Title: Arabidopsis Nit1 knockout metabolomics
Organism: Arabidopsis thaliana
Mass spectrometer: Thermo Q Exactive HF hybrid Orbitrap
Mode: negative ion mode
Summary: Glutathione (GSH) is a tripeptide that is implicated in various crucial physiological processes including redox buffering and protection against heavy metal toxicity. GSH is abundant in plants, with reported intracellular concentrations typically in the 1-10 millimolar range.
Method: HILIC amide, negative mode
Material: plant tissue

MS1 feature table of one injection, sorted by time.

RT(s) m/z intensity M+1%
295 211.093 5.2e5 -
295 184.074 4.6e5 -
295 203.159 2.5e5 -
295 551.178 1.8e6 28
295 161.968 8.6e5 -
295 263.041 3.4e5 -
296 291.072 1.1e6 -
296 133.049 5.7e5 -
296 161.081 3.9e5 -
296 105.018 2.6e5 -
296 352.104 8.9e5 -
296 240.080 6.6e5 -
297 139.050 4.2e5 -
297 71.013 1.8e6 -
298 577.157 3.6e6 33
298 147.065 2.2e6 -
298 469.081 4.9e5 21
298 91.003 1.8e6 -
298 117.018 1.3e6 -
298 339.093 1.2e6 15
298 208.985 1.0e6 6
298 115.002 9.5e5 -
298 100.003 6.5e5 -
298 623.163 4.0e5 25
298 640.153 3.9e5 -
298 581.189 2.9e5 35
298 416.106 1.7e6 17
298 89.023 1.5e6 3
298 189.003 1.1e6 9
298 165.076 7.6e5 4
298 72.992 4.9e5 -
298 429.068 3.2e5 -
298 162.967 2.7e5 16
298 325.078 2.7e5 -
299 161.008 4.7e5 -
299 430.121 2.7e5 -
299 173.045 5.9e5 -
300 91.002 1.9e6 -
301 625.215 1.1e6 23
301 341.996 4.7e5 -
301 611.199 3.7e5 20
301 309.119 3.2e5 -
301 642.205 2.8e5 34
302 119.027 4.9e5 -
302 224.023 4.5e5 7
302 429.067 2.8e5 -
302 119.030 2.6e5 -
302 287.034 2.9e5 -
302 197.807 2.8e5 -
304 551.178 2.2e6 28
304 614.174 5.1e5 28
304 147.029 3.3e5 -
304 228.083 3.0e5 -
304 75.007 2.4e5 -
304 181.013 3.6e6 9
304 292.031 4.4e5 12
305 103.002 2.3e6 3
305 91.002 1.9e6 -
305 85.028 1.1e6 -
305 132.867 1.1e6 -
305 224.005 4.4e5 -
305 355.104 3.1e5 12
305 367.063 2.8e5 10
305 184.061 2.6e5 -
305 272.026 2.7e5 -
306 277.020 1.6e6 13
306 256.020 6.3e5 9
306 242.015 5.8e5 -
306 146.965 4.2e5 -
306 581.188 3.8e5 36
306 416.160 3.7e5 19
306 237.008 2.9e5 -
306 214.996 2.5e5 -
306 205.994 2.4e5 -
306 399.170 2.4e6 18
306 75.007 1.7e6 -
306 156.066 1.5e6 10
306 132.867 1.4e6 -
306 381.115 1.3e6 14
306 318.119 1.2e6 17
306 134.864 9.5e5 -
306 101.023 6.2e5 -
306 354.096 5.7e5 -
306 100.003 5.1e5 -
306 422.131 4.9e5 24
306 136.862 4.0e5 -
306 114.055 3.8e5 -
306 229.997 3.6e5 21
306 379.125 3.2e5 10
306 681.168 3.0e5 41
306 623.163 2.7e5 41
306 229.000 2.4e5 -
307 103.002 2.6e6 -
307 640.153 1.8e6 30
307 613.134 3.5e5 32
308 406.136 3.2e5 10
308 261.025 1.0e6 10
309 297.119 3.1e6 12
309 243.899 2.4e5 -
310 96.959 2.0e6 -
310 542.051 5.3e5 12
310 319.031 4.1e5 -
310 115.523 2.6e5 -
311 132.867 9.5e5 -
311 168.886 2.5e5 -
312 129.018 2.9e6 -
312 96.959 2.8e6 -
312 187.860 2.4e6 3
312 214.880 1.7e6 2
312 195.810 1.4e6 -
312 160.841 1.0e6 -
312 199.804 8.2e5 -
312 421.165 6.2e5 17
312 191.854 2.8e5 -
312 281.070 2.7e5 -
312 239.077 1.7e6 10
312 353.859 7.6e5 5
312 351.861 7.3e5 -
312 141.867 2.8e5 -
313 301.020 3.1e6 13
313 101.023 5.5e5 -
314 91.002 1.9e6 -
314 87.007 1.7e6 -
314 487.125 1.0e6 26
314 322.093 5.9e5 19
314 311.135 4.9e5 15
314 457.208 4.1e5 24
314 209.066 3.6e5 -
315 129.018 2.2e6 -
315 335.099 4.6e5 17
316 297.119 3.4e6 12
316 197.807 1.9e6 -
316 201.802 2.4e5 -
316 162.838 1.2e6 -
316 315.885 9.7e5 5
316 395.192 8.0e5 19
316 164.835 3.4e5 -
316 575.033 2.9e5 -
316 379.943 2.8e5 -
316 134.894 2.7e5 -
317 299.985 2.7e6 6
317 119.266 1.8e6 -
317 119.269 9.0e5 -
317 100.932 7.7e5 -
317 315.012 7.1e5 -
317 241.002 6.1e5 -
317 320.959 6.0e5 -
317 95.951 4.6e5 -
317 446.046 3.9e5 -
317 194.927 3.8e5 -
317 98.955 3.6e5 -
317 119.517 3.3e5 -
317 63.503 3.3e5 -
317 474.080 2.8e5 -
317 169.040 2.6e5 -
318 71.013 6.4e5 -
318 475.146 3.6e5 23
319 302.088 5.8e5 14
320 241.899 8.4e5 -
320 243.899 3.3e5 -
320 554.347 7.8e5 28
322 327.109 6.6e5 19
322 103.002 3.7e5 -
322 101.023 5.2e5 -
322 99.008 3.2e6 -
322 481.121 1.5e6 23
322 132.867 1.0e6 -
322 347.026 7.7e5 12
322 71.013 7.3e5 -
322 145.013 6.7e5 6
322 85.028 6.4e5 -
322 292.083 5.9e5 13
322 311.135 3.2e5 -
322 365.036 2.6e5 -
323 91.002 1.9e6 -
323 146.965 4.8e5 -
323 325.068 3.9e5 -
323 475.172 3.6e5 19
323 162.939 2.4e5 -
323 133.013 3.5e5 -
324 132.867 7.6e5 -
324 97.040 2.5e5 -
324 325.114 9.8e5 14
324 71.012 7.1e5 -
324 117.018 2.8e5 -
324 119.034 2.7e5 -
324 128.958 2.6e5 -
324 400.074 2.5e5 -
325 492.104 8.4e5 22
325 194.049 3.3e5 -
325 363.074 3.3e5 19
326 111.008 1.2e6 -
326 441.144 4.1e5 20
326 248.080 3.8e5 -
326 207.029 2.0e6 12
326 91.002 1.9e6 -
328 560.021 6.6e5 -
328 120.016 6.5e5 -
328 298.123 4.8e5 -
328 385.154 4.8e5 19
